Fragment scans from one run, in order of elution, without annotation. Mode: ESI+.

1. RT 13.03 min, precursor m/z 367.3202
367.3152 999
365.1352 102
365.1813 99
329.2356 86
198.1266 71
365.2766 69
343.2131 66
324.3096 65
326.2038 58
331.7664 56
135.1145 50
158.9644 50
348.3126 50
328.2126 49

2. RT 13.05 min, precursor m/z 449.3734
449.3678 999
167.9922 771
447.3167 330
169.9883 235
408.3232 115
168.9959 88
245.2386 86
196.1202 84
246.2245 82
447.2647 81
169.0981 80
226.9465 80
407.2904 80
389.2472 78

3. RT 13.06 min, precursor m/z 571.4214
569.4453 999
568.4948 526
130.1579 493
569.3905 449
136.1087 399
267.2633 362
135.0034 349
492.3593 302
568.2451 298
569.2465 275
150.1267 265
532.3585 262
133.1048 235
132.1719 225

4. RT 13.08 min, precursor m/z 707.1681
184.0731 999
471.1023 385
703.5665 313
704.5693 272
554.8675 220
473.0999 187
555.3680 179
705.5830 172
554.3674 148
705.4849 130
150.1221 125
185.0744 125
555.8672 116
124.9992 113

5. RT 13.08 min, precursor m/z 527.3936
527.3878 999
525.4460 760
323.1937 186
525.3445 151
150.1257 146
524.5182 126
340.1215 124
525.5131 103
524.6001 100
243.1113 98
202.0534 93
459.3117 88
483.2997 86
159.1137 85

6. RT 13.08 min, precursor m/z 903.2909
463.1316 999
421.3353 693
172.1156 554
236.0561 551
490.2469 456
465.1301 312
259.0474 286
461.3372 257
464.1350 226
652.6010 200
776.5950 191
196.1062 190
479.3507 184
833.6395 182

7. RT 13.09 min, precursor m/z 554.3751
554.3682 999
552.4034 37
551.6204 30
551.5179 26
552.4457 25
150.1283 23
551.4048 16
552.5333 16
360.3230 15
149.1198 14
263.0599 14
513.4113 14
552.6204 14
257.0170 14

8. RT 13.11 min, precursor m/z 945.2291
172.1143 999
503.0727 939
505.0717 676
504.0753 263
116.0514 253
471.0994 221
473.0997 204
173.1162 129
506.0714 125
472.1040 120
490.2442 109
174.1117 106
507.0668 100
474.0974 37

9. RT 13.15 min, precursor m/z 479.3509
479.3458 999
477.3293 979
476.3162 123
477.4208 67
459.3203 48
437.2880 42
463.3235 37
476.4221 36
477.1910 34
433.3383 34
440.3040 33
461.3271 32
188.1016 30
225.1060 30

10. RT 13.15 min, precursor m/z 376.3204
317.2754 999
334.0969 828
172.1088 776
119.0823 736
219.0618 723
334.2752 683
374.3256 683
104.9516 631
217.1954 631
187.0059 604
295.1236 604
374.2849 604
155.1382 565
318.2849 552

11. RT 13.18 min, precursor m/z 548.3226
546.2977 999
548.3185 718
546.4968 385
196.1098 271
479.3509 268
289.2489 259
417.2202 221
509.3392 218
150.1275 196
546.4090 194
478.3311 189
172.1120 161
509.3289 159
287.2348 144

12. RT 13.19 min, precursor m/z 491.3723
491.3685 999
488.8334 395
489.3376 275
167.9928 197
488.4236 182
488.3321 160
447.3524 153
489.4257 131
431.3428 128
449.3320 118
449.3714 89
450.2993 89
302.1530 87
450.3323 83

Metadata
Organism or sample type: Veillonella oral taxon 158
MS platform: maXis
Preparation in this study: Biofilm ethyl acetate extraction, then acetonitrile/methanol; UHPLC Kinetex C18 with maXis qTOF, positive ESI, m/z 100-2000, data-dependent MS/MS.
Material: biofilm extract
Title: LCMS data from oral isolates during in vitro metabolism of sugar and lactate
